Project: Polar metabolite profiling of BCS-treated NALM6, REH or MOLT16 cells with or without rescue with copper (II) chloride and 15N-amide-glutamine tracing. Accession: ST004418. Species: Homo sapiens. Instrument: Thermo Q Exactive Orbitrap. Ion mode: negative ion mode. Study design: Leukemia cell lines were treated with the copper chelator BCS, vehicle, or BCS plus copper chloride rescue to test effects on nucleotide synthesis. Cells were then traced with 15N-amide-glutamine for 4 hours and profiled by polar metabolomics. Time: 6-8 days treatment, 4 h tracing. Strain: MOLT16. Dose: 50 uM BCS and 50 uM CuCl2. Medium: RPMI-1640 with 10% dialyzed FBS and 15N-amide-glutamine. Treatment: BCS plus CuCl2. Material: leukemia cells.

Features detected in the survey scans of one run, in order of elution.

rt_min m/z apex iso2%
7.28 565.005 1.8e5 -
7.28 199.172 1.7e5 -
7.28 435.060 1.7e5 -
7.28 359.003 1.7e5 -
7.28 183.079 1.7e5 -
7.28 392.065 1.6e5 -
7.28 523.076 1.6e5 -
7.28 280.069 1.6e5 -
7.28 535.077 1.6e5 -
7.28 475.055 1.5e5 -
7.30 99.009 2.3e6 -
7.30 87.009 1.3e6 -
7.30 175.026 1.1e6 -
7.30 71.014 1.1e6 -
7.30 150.003 1.1e6 -
7.30 83.014 6.9e5 -
7.30 127.005 6.1e5 -
7.30 201.983 5.3e5 -
7.30 390.050 5.2e5 -
7.30 88.988 5.1e5 -
7.30 273.074 4.6e5 -
7.30 373.023 4.1e5 -
7.30 171.043 3.8e5 -
7.30 126.021 3.8e5 -
7.30 153.994 3.6e5 -
7.30 493.066 3.5e5 -
7.30 125.037 3.0e5 -
7.30 72.993 3.0e5 -
7.30 291.975 2.9e5 -
7.30 381.971 2.8e5 -
7.30 73.030 2.5e5 -
7.30 417.049 2.4e5 -
7.30 188.022 2.4e5 -
7.30 215.068 2.2e5 -
7.30 202.037 2.1e5 -
7.30 135.022 2.1e5 -
7.30 301.068 1.9e5 -
7.30 240.014 1.9e5 -
7.30 244.008 1.8e5 -
7.30 263.042 1.8e5 -
